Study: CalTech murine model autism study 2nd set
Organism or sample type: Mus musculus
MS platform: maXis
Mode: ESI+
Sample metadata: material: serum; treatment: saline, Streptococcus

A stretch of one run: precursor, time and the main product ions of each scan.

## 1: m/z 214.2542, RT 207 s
81.0699 (56) 106.0363 (70) 123.0405 (102) 131.9310 (81) 132.9294 (74) 137.0106 (123) 144.0000 (105) 149.9382 (123) 162.0085 (172) 171.0337 (70) 174.9856 (140) 178.0171 (88) 185.0254 (91) 190.0076 (98) 192.9675 (67) 203.1430 (95) 214.2559 (1000)

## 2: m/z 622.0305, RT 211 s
129.1051 (74) 245.9335 (81) 256.8940 (60) 271.9518 (60) 284.8951 (57) 291.9397 (60) 301.0582 (68) 318.2576 (81) 351.9666 (64) 430.8392 (72) 433.9994 (62) 464.8996 (60) 482.2366 (72) 505.2377 (164) 507.4397 (91) 517.1381 (62) 528.5933 (94) 539.9460 (60) 539.9980 (134) 541.0178 (94) 564.3165 (70) 622.0292 (1000)

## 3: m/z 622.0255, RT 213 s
104.1063 (214) 116.0011 (64) 178.1157 (68) 246.9182 (49) 254.9278 (61) 266.9246 (59) 268.8648 (52) 295.9580 (85) 299.1566 (56) 308.9074 (56) 311.9496 (52) 314.9723 (71) 329.9566 (61) 331.8318 (80) 351.2187 (54) 355.9241 (73) 433.9477 (66) 473.7528 (66) 475.9999 (54) 525.8818 (64) 540.0065 (82) 622.0318 (1000)

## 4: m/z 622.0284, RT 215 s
213.9133 (83) 228.9230 (77) 242.9244 (77) 243.0615 (68) 247.9403 (83) 267.9389 (68) 274.9376 (68) 299.1961 (98) 320.2507 (74) 331.9502 (95) 437.2015 (95) 475.0765 (130) 477.9868 (77) 478.9804 (95) 492.9495 (95) 508.1954 (77) 514.9286 (74) 540.0087 (180) 543.9221 (74) 550.9556 (86) 619.3749 (101) 622.0253 (1000)

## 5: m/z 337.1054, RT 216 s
115.0574 (46) 140.1428 (86) 192.1463 (49) 203.8808 (57) 207.1309 (63) 211.1712 (80) 238.0639 (57) 242.9368 (46) 248.2950 (91) 262.1075 (69) 278.8930 (51) 280.9339 (94) 280.9888 (66) 295.1302 (86) 306.1823 (100) 308.0153 (80) 311.8566 (57) 331.2175 (51) 335.1517 (77) 335.2358 (89) 335.2672 (54) 337.1050 (1000)

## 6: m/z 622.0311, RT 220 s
121.0960 (42) 163.0158 (42) 186.9659 (85) 267.1042 (42) 285.9590 (67) 287.2280 (44) 298.8859 (44) 338.8982 (72) 348.8540 (54) 361.2763 (166) 362.2686 (60) 369.3487 (44) 408.0607 (55) 412.9301 (44) 455.9820 (74) 475.9977 (75) 530.9211 (45) 536.6071 (62) 540.0205 (45) 603.3032 (44) 619.4180 (47) 622.0284 (1000)

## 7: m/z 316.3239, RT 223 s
97.0642 (94) 98.0691 (40) 109.0602 (42) 123.0820 (40) 149.0612 (66) 149.0992 (46) 157.1214 (50) 174.9793 (55) 197.0367 (42) 205.1754 (62) 224.0607 (42) 254.9305 (46) 256.0029 (44) 265.0604 (42) 288.9300 (61) 296.2924 (110) 297.2296 (44) 298.2997 (51) 303.6899 (75) 314.2947 (70) 314.3082 (81) 316.3228 (1000)

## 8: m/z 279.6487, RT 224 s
95.0844 (155) 96.0895 (151) 104.1098 (192) 112.9927 (324) 114.9972 (123) 124.9994 (712) 136.9315 (215) 141.0137 (123) 149.0129 (219) 152.9892 (123) 162.9458 (192) 181.0250 (196) 184.0734 (493) 193.1218 (146) 194.9860 (123) 203.0653 (128) 221.1467 (155) 228.9336 (119) 240.1007 (1000) 241.0998 (416) 259.0155 (210) 264.0509 (164)

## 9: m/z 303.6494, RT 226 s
86.0939 (292) 106.0872 (425) 130.9797 (217) 141.0303 (264) 143.0732 (264) 152.0552 (358) 154.9462 (311) 167.0464 (236) 180.9571 (453) 181.0288 (453) 184.0747 (623) 190.0077 (217) 201.0146 (274) 205.9993 (340) 212.0405 (217) 217.9942 (264) 240.0365 (264) 240.1019 (1000) 241.2149 (358) 261.9236 (274) 271.9091 (226) 290.0377 (255)

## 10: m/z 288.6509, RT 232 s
79.0538 (155) 81.0714 (292) 91.0533 (155) 104.1078 (167) 155.0126 (167) 156.0028 (142) 179.0372 (172) 181.0270 (528) 184.0761 (1000) 199.0042 (193) 208.1269 (163) 214.9388 (206) 218.9383 (155) 239.0751 (146) 240.0044 (232) 240.0994 (1000) 241.0975 (249) 256.0085 (506) 269.0080 (167) 269.9808 (155) 274.0148 (232) 287.1325 (283)

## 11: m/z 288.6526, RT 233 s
86.0981 (183) 95.0875 (158) 102.0933 (308) 104.1066 (125) 124.9979 (215) 147.1199 (133) 147.8790 (143) 155.0416 (115) 184.0718 (1000) 196.9342 (186) 215.0556 (122) 216.9497 (111) 216.9806 (147) 217.9422 (151) 224.1060 (147) 230.0411 (136) 240.1027 (387) 241.1117 (108) 256.0214 (158) 258.0197 (172) 274.0174 (323) 287.1306 (247)

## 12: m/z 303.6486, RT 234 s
79.0558 (215) 104.1070 (735) 112.9929 (273) 115.0571 (215) 124.9998 (438) 130.8593 (256) 136.9315 (604) 184.0244 (256) 184.0776 (1000) 198.9639 (331) 212.2371 (488) 216.9782 (926) 218.8734 (314) 228.9789 (231) 240.0929 (248) 240.1137 (223) 247.0085 (215) 258.0276 (355) 270.0483 (273) 274.1161 (529) 276.9950 (314) 293.1044 (372)

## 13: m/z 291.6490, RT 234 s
86.0947 (198) 91.0572 (435) 104.1035 (282) 117.9951 (237) 118.9211 (336) 131.9867 (206) 136.9313 (687) 148.9928 (206) 150.9725 (183) 162.9471 (183) 180.9419 (260) 180.9616 (451) 184.0729 (1000) 199.9754 (313) 200.1075 (198) 201.9328 (244) 216.9775 (473) 229.0105 (198) 247.9383 (252) 255.0968 (237) 271.2704 (336) 289.6808 (298)

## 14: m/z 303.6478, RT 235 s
91.0555 (464) 93.0731 (536) 104.1050 (589) 111.1135 (625) 112.9920 (518) 115.0758 (571) 125.0016 (518) 125.0819 (482) 130.9977 (464) 135.9288 (464) 154.9346 (464) 163.9558 (554) 184.0714 (732) 193.9551 (661) 198.9679 (1000) 210.9694 (875) 216.9791 (911) 222.9503 (571) 258.0372 (536) 264.0604 (750) 273.0071 (571) 280.1577 (750)

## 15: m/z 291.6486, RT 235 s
102.9689 (207) 104.1074 (256) 105.0717 (306) 112.9910 (174) 125.0038 (198) 131.0039 (231) 154.9417 (446) 167.0045 (215) 178.0522 (198) 180.9612 (264) 184.0767 (1000) 201.9200 (190) 202.9522 (182) 215.0783 (215) 216.8712 (207) 216.9751 (190) 219.0704 (273) 226.0543 (231) 230.8748 (165) 236.0416 (165) 255.2394 (289) 260.0038 (165)

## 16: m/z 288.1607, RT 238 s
85.0944 (149) 86.0953 (378) 112.9924 (176) 119.9065 (138) 121.1597 (186) 125.0007 (138) 166.0628 (144) 167.0453 (160) 178.0495 (165) 180.9479 (207) 181.0307 (202) 182.0312 (149) 184.0428 (138) 184.0741 (1000) 185.0774 (149) 240.0527 (181) 240.0986 (713) 267.7950 (165) 268.1575 (223) 268.9884 (234) 277.1536 (548) 288.1631 (218)

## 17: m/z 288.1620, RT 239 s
86.0938 (112) 104.1087 (129) 124.9981 (358) 139.0347 (147) 150.0390 (155) 170.0476 (177) 181.0213 (177) 184.0699 (879) 198.9678 (216) 228.9763 (112) 235.1437 (151) 240.0998 (1000) 241.1033 (392) 249.1463 (220) 258.0412 (168) 267.1560 (151) 268.1534 (457) 277.1630 (431) 279.2813 (203) 281.0689 (198) 286.1645 (121) 288.1631 (280)

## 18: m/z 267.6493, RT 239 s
86.0964 (118) 92.0666 (160) 95.0381 (160) 104.1032 (107) 112.9895 (91) 124.9970 (160) 184.0542 (321) 184.0743 (1000) 185.0735 (177) 210.9548 (160) 216.9746 (91) 228.2377 (182) 228.8932 (214) 240.0414 (107) 240.0994 (931) 242.1143 (235) 246.9830 (123) 249.8310 (139) 261.9373 (96) 263.0015 (112) 264.0513 (112)

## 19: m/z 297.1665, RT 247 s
81.0720 (1000) 85.0986 (579) 86.0967 (695) 95.0861 (769) 125.0026 (432) 162.9464 (516) 184.0753 (916) 196.9288 (537) 199.9408 (505) 214.9452 (884) 216.9815 (421) 224.1027 (474) 239.2441 (663) 256.0080 (989) 259.0153 (389) 274.0152 (642) 276.8867 (547) 277.1627 (642) 279.2333 (663) 285.1366 (705) 286.1682 (716) 293.1418 (748)

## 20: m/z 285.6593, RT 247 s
104.1098 (448) 112.9897 (471) 126.0066 (276) 154.9423 (575) 158.0360 (402) 172.9545 (368) 180.9419 (264) 184.0754 (517) 226.2160 (712) 228.9788 (1000) 229.0499 (414) 233.9927 (414) 240.0355 (322) 258.0370 (299) 268.1615 (460) 269.0093 (379) 272.0573 (437) 272.8098 (276) 277.0829 (368) 277.1575 (851) 277.8585 (356) 282.3071 (299)

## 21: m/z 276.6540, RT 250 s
112.9924 (487) 113.9903 (648) 114.9973 (541) 118.9217 (459) 123.1163 (648) 148.8958 (459) 161.9639 (1000) 178.0585 (973) 180.9547 (567) 184.0809 (919) 210.9217 (487) 214.9111 (432) 214.9389 (567) 240.0912 (595) 240.2374 (648) 240.9962 (541) 246.9899 (729) 255.9967 (892) 258.0454 (541) 258.9454 (459) 270.9634 (729) 273.0200 (892)

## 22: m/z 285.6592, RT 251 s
97.1006 (320) 123.1152 (427) 135.0229 (320) 141.0029 (307) 149.0171 (360) 165.9633 (293) 167.0462 (320) 184.0784 (1000) 201.0521 (413) 216.9821 (293) 217.9871 (293) 233.9402 (360) 240.1013 (600) 243.1423 (373) 259.1417 (467) 264.9409 (293) 266.9917 (347) 268.2988 (333) 273.0028 (307) 276.8704 (320) 277.1560 (573) 280.3087 (373)

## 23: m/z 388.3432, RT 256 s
78.0045 (69) 107.0864 (66) 129.0918 (1000) 130.0945 (78) 143.0710 (55) 199.9449 (89) 206.0343 (63) 256.2554 (58) 262.9987 (89) 268.7768 (86) 269.8876 (84) 286.9294 (61) 311.0484 (72) 328.8634 (66) 329.2025 (150) 334.8799 (63) 335.4067 (104) 338.3088 (81) 340.3174 (55) 351.2347 (66) 381.9179 (58) 388.3446 (648)

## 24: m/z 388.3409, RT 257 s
83.0250 (79) 129.0167 (104) 129.0914 (1000) 205.8318 (108) 238.8295 (83) 253.0379 (79) 256.9699 (94) 263.8698 (90) 267.2490 (90) 277.1932 (104) 313.2088 (90) 314.9659 (108) 324.9756 (119) 325.9019 (101) 326.8822 (130) 342.4087 (133) 353.2562 (97) 353.3909 (97) 362.1729 (126) 366.0992 (86) 373.2489 (94) 388.3432 (719)

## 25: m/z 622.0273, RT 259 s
267.9373 (66) 285.9559 (63) 309.9597 (147) 349.9667 (60) 353.9543 (63) 359.9126 (105) 414.4008 (71) 426.9688 (63) 430.9808 (63) 448.8739 (81) 474.7306 (68) 508.8080 (84) 514.8824 (66) 523.0726 (66) 524.0460 (87) 539.6516 (79) 539.9997 (105) 589.8276 (84) 611.5297 (63) 619.3807 (192) 620.3729 (142) 622.0273 (1000)

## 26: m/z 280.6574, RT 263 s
83.0880 (308) 104.1070 (1000) 112.9918 (436) 158.0459 (308) 161.1254 (333) 162.9493 (295) 174.8953 (295) 184.0733 (923) 193.9608 (385) 198.9656 (564) 211.9680 (346) 214.9634 (308) 216.9615 (397) 216.9801 (628) 228.8838 (346) 228.9719 (436) 233.9406 (423) 240.0990 (474) 242.1281 (551) 243.9786 (346) 244.1334 (308) 255.9954 (308)

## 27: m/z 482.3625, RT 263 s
104.1074 (434) 140.0685 (45) 166.0623 (46) 184.0718 (205) 240.1151 (52) 264.8596 (40) 298.2624 (62) 314.7845 (46) 318.0374 (41) 343.9255 (45) 354.8725 (46) 355.0186 (45) 355.9445 (41) 357.7313 (67) 362.9330 (43) 403.9309 (57) 434.2527 (43) 437.9382 (41) 464.7570 (52) 474.9220 (46) 480.3408 (281) 482.3576 (1000)

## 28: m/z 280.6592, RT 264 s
104.1131 (960) 113.0785 (580) 127.1095 (460) 133.0869 (500) 145.9424 (540) 148.9765 (500) 149.1338 (360) 154.9449 (500) 167.0496 (820) 169.0785 (460) 180.9585 (520) 184.0807 (880) 185.0359 (400) 194.9277 (1000) 198.9707 (740) 204.0231 (580) 210.9234 (700) 217.9855 (440) 238.9160 (520) 244.1032 (520) 259.8942 (560) 272.1569 (540)

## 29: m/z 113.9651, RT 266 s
90.9489 (418) 95.0362 (428) 99.0068 (286) 100.9521 (265) 108.9598 (214) 109.0101 (255) 113.9651 (1000)

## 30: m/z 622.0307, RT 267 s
184.0743 (115) 217.0172 (69) 245.8830 (69) 246.9458 (45) 256.9733 (69) 262.9953 (52) 306.9462 (80) 307.9512 (61) 343.0858 (56) 380.8525 (58) 393.9749 (50) 394.9288 (80) 402.8783 (45) 453.2537 (78) 465.9214 (45) 537.6688 (52) 542.8353 (56) 555.6584 (69) 563.9818 (52) 578.3146 (48) 619.3666 (266) 622.0327 (1000)

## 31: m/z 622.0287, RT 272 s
104.1080 (82) 113.0363 (101) 132.9907 (85) 184.0813 (120) 250.1980 (136) 272.9477 (85) 280.9651 (89) 311.9439 (82) 349.9745 (85) 354.9005 (82) 459.7359 (98) 468.4379 (85) 477.9976 (136) 517.2624 (95) 521.2102 (89) 536.2579 (117) 558.0173 (89) 558.0493 (82) 573.3438 (85) 601.8062 (111) 619.3602 (139) 622.0320 (1000)

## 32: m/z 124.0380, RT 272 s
83.0632 (116) 102.9469 (52) 110.9786 (64) 113.9639 (55) 116.9717 (58) 124.0404 (1000)

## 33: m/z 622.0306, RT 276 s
86.1009 (85) 243.9447 (67) 246.9276 (75) 248.1732 (67) 248.9215 (72) 278.9325 (91) 349.9753 (80) 365.2423 (80) 371.2686 (96) 418.4672 (75) 439.8275 (96) 444.7532 (93) 455.9883 (144) 484.8865 (72) 517.0486 (83) 527.7621 (77) 536.7142 (80) 555.4247 (72) 558.0010 (91) 600.5164 (85) 619.3682 (99) 622.0246 (1000)

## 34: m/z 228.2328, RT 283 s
88.0734 (57) 102.0905 (54) 133.9886 (73) 144.9924 (49) 169.9773 (62) 180.9286 (49) 181.9474 (62) 181.9761 (124) 186.9795 (117) 203.9417 (96) 204.9717 (60) 224.2400 (62) 228.2330 (1000)

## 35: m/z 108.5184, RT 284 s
86.0029 (1000) 86.9985 (917) 105.0048 (778)

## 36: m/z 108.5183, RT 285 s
78.0025 (203) 87.0034 (1000)

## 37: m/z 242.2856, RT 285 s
137.1345 (51) 157.0873 (56) 158.8998 (38) 181.0614 (56) 185.0445 (62) 191.0577 (58) 195.1772 (36) 197.2024 (64) 199.0968 (81) 205.0913 (64) 211.9418 (56) 215.1080 (34) 237.9260 (58) 242.2875 (1000)

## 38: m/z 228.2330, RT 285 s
83.0195 (82) 88.0753 (90) 105.0230 (60) 119.9740 (68) 146.0009 (66) 146.9335 (66) 163.0143 (90) 184.0112 (79) 186.9771 (60) 195.0140 (58) 202.9743 (60) 211.1495 (58) 214.9858 (71) 225.0154 (60) 228.2346 (1000)

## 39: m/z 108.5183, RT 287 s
86.5097 (101) 87.0059 (235) 95.3436 (48) 95.5076 (78) 95.7812 (71) 96.0095 (101) 97.5179 (220) 98.5121 (1000) 99.5340 (101) 106.5202 (97)

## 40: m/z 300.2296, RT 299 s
163.9953 (96) 167.1417 (92) 172.9552 (117) 184.0772 (100) 187.0272 (130) 190.9708 (109) 192.9609 (239) 193.1641 (121) 213.1707 (117) 233.9007 (79) 237.9190 (197) 246.9964 (100) 252.9178 (117) 253.9053 (284) 254.9952 (138) 257.9166 (117) 258.2779 (79) 270.8404 (96) 281.1955 (130) 288.1545 (100) 291.1672 (134) 300.2322 (1000)

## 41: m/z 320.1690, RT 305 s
118.9229 (261) 124.9985 (150) 133.0829 (217) 167.0592 (150) 180.9602 (178) 184.0759 (628) 195.0338 (133) 210.9724 (178) 226.9559 (133) 258.0053 (211) 267.2749 (133) 272.9947 (128) 289.1695 (144) 290.8716 (144) 290.9169 (200) 291.1668 (450) 293.7646 (200) 299.6720 (1000) 308.6631 (355) 311.6774 (150) 314.0234 (133) 320.1709 (194)

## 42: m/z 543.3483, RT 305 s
86.0979 (61) 104.1074 (698) 146.9830 (120) 162.9465 (47) 180.9558 (35) 184.0724 (46) 278.9388 (35) 322.9601 (52) 334.9574 (47) 341.3053 (145) 342.3075 (45) 343.6637 (41) 465.2351 (40) 477.2292 (33) 487.2786 (762) 488.2851 (95) 498.4933 (52) 506.3662 (69) 507.3636 (55) 513.7889 (41) 524.3789 (37) 543.3473 (1000)

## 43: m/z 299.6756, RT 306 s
80.9478 (202) 85.1048 (137) 104.1119 (303) 112.9946 (238) 118.9227 (149) 130.0260 (196) 131.0870 (202) 136.9313 (268) 140.1454 (149) 148.0345 (137) 154.9419 (286) 158.0397 (202) 160.9158 (161) 167.0442 (208) 184.0747 (768) 199.1624 (292) 235.9360 (167) 281.8983 (202) 290.9115 (173) 291.1216 (220) 291.1725 (1000) 299.6732 (685)

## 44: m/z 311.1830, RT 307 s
86.0951 (504) 96.0834 (273) 109.1048 (240) 113.1301 (240) 139.0471 (264) 148.9742 (240) 174.0296 (471) 184.0737 (1000) 196.0398 (289) 213.9471 (264) 235.9551 (273) 237.9971 (281) 240.1037 (413) 256.0029 (496) 258.0450 (314) 268.1545 (248) 273.0118 (273) 282.0193 (504) 291.1790 (504) 296.1212 (256) 300.1609 (264) 307.1613 (264)

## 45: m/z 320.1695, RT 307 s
81.0738 (330) 85.1001 (330) 95.0887 (258) 125.0021 (485) 136.9322 (340) 139.0339 (289) 167.0427 (299) 172.9410 (237) 184.0757 (608) 191.0423 (289) 198.8200 (258) 205.0241 (227) 218.8503 (299) 260.9960 (268) 284.0278 (371) 291.1765 (1000) 296.0387 (247) 299.6748 (639) 307.1557 (381) 310.1772 (258) 311.1808 (361) 311.6928 (392)

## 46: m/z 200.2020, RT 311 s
97.1005 (36) 98.1048 (52) 115.9833 (40) 126.1230 (66) 132.0982 (59) 134.9837 (57) 148.1188 (50) 153.9601 (62) 155.9756 (121) 158.9680 (102) 158.9913 (62) 162.9905 (38) 167.1102 (45) 168.0686 (47) 171.9909 (50) 176.9694 (59) 178.9317 (38) 194.0013 (38) 200.2036 (1000)

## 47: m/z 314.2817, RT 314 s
100.0781 (94) 114.0900 (114) 125.0994 (82) 128.1081 (164) 142.1255 (73) 145.1787 (94) 149.0721 (123) 151.1509 (76) 199.0215 (79) 200.0478 (109) 203.0164 (82) 219.2158 (97) 237.2256 (170) 254.2482 (1000) 255.2484 (238) 259.0325 (79) 270.9268 (91) 284.9157 (91) 292.8834 (100) 293.7247 (76) 295.2136 (82) 299.2579 (97)

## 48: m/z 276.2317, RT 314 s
95.0892 (78) 114.0906 (28) 121.9958 (43) 128.8667 (35) 135.0785 (45) 141.1272 (46) 145.1063 (22) 163.1123 (35) 163.1443 (35) 171.1686 (29) 204.9129 (29) 212.1462 (70) 235.0242 (32) 243.2072 (46) 250.8781 (43) 254.2595 (49) 257.2039 (24) 261.2265 (36) 264.9179 (24) 270.0830 (47) 274.2789 (40) 276.2329 (1000)

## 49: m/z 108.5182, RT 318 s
85.0089 (660) 87.0035 (600) 88.0053 (540) 96.0096 (1000) 101.9494 (360)

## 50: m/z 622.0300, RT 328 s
128.9532 (116) 140.0112 (97) 250.8883 (120) 259.9483 (94) 279.8963 (94) 349.9539 (90) 401.2159 (105) 441.0590 (97) 455.5284 (127) 460.2284 (127) 464.7458 (124) 477.9994 (154) 489.1984 (97) 552.8109 (105) 561.4302 (90) 565.7525 (120) 567.4562 (94) 589.9796 (94) 608.0197 (105) 619.3926 (198) 619.4388 (191) 622.0357 (1000)

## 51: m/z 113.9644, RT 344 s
90.0005 (407) 99.0047 (610) 109.0111 (186) 113.9638 (1000)

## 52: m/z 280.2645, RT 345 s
81.0692 (133) 83.0856 (133) 95.0870 (251) 97.1016 (118) 109.1016 (208) 114.0910 (117) 119.0864 (76) 123.1155 (161) 128.1066 (93) 137.1361 (84) 149.1339 (149) 156.1368 (110) 165.1675 (73) 170.1546 (83) 174.9027 (136) 179.1767 (74) 184.1702 (108) 245.2275 (327) 246.2330 (111) 263.2375 (857) 264.2441 (198) 280.2675 (1000)

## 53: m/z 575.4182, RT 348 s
126.0871 (43) 173.1398 (54) 231.0265 (54) 249.9819 (43) 267.0041 (39) 302.2486 (48) 373.2363 (53) 386.4659 (95) 403.0170 (41) 419.0056 (58) 431.0491 (60) 464.7218 (46) 508.6717 (61) 510.2626 (41) 510.5990 (44) 519.9351 (65) 523.7822 (49) 540.6789 (48) 558.8108 (56) 567.2798 (49) 573.3661 (56) 575.4111 (1000)

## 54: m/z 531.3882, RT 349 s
181.0466 (43) 242.2735 (52) 242.9987 (39) 256.8946 (39) 313.2026 (76) 341.3087 (45) 346.2202 (50) 351.8193 (47) 352.7667 (43) 360.1631 (52) 371.7939 (50) 407.7072 (45) 424.4536 (74) 436.2977 (48) 446.7048 (45) 451.7643 (60) 466.8932 (58) 477.7554 (54) 486.2605 (54) 509.5197 (52) 529.2492 (54) 531.3895 (1000)

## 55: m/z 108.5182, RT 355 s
87.0060 (828) 88.0045 (1000) 90.0195 (586) 96.0107 (811) 98.0115 (638)

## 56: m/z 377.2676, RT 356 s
149.0589 (107) 150.0644 (116) 169.0533 (94) 176.9526 (103) 178.9990 (150) 184.9890 (116) 189.0046 (94) 197.0517 (150) 247.0374 (120) 248.8807 (137) 259.1016 (120) 264.7360 (150) 293.8289 (124) 312.1919 (103) 318.8633 (94) 332.7592 (107) 336.8448 (112) 355.1632 (99) 357.8428 (103) 358.2163 (99) 375.3178 (103) 377.2650 (1000)

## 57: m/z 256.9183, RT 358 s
115.9632 (421) 119.9756 (276) 161.1013 (303) 176.9009 (276) 177.0310 (447) 203.8849 (237) 213.2404 (210) 220.9422 (408) 222.1497 (342) 234.8557 (197) 235.8972 (276) 237.2453 (263) 238.1309 (276) 241.0443 (263) 251.9063 (1000) 251.9437 (224) 252.9172 (303) 255.2424 (539)

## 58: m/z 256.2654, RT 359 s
82.9414 (50) 95.0862 (88) 139.0565 (50) 149.0450 (63) 156.9902 (55) 189.9187 (30) 192.9088 (78) 205.0183 (30) 213.8849 (53) 230.8959 (40) 231.9112 (58) 232.1256 (48) 233.9031 (160) 246.8994 (38) 251.9078 (78) 251.9562 (95) 252.9214 (75) 253.9061 (48) 253.9577 (75) 256.2638 (1000)

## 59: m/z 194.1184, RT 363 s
135.0443 (314) 136.0459 (93) 150.9914 (93) 152.9336 (78) 170.9868 (70) 178.9897 (136) 182.9804 (109) 194.1197 (1000)

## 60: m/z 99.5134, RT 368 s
97.0099 (1000)
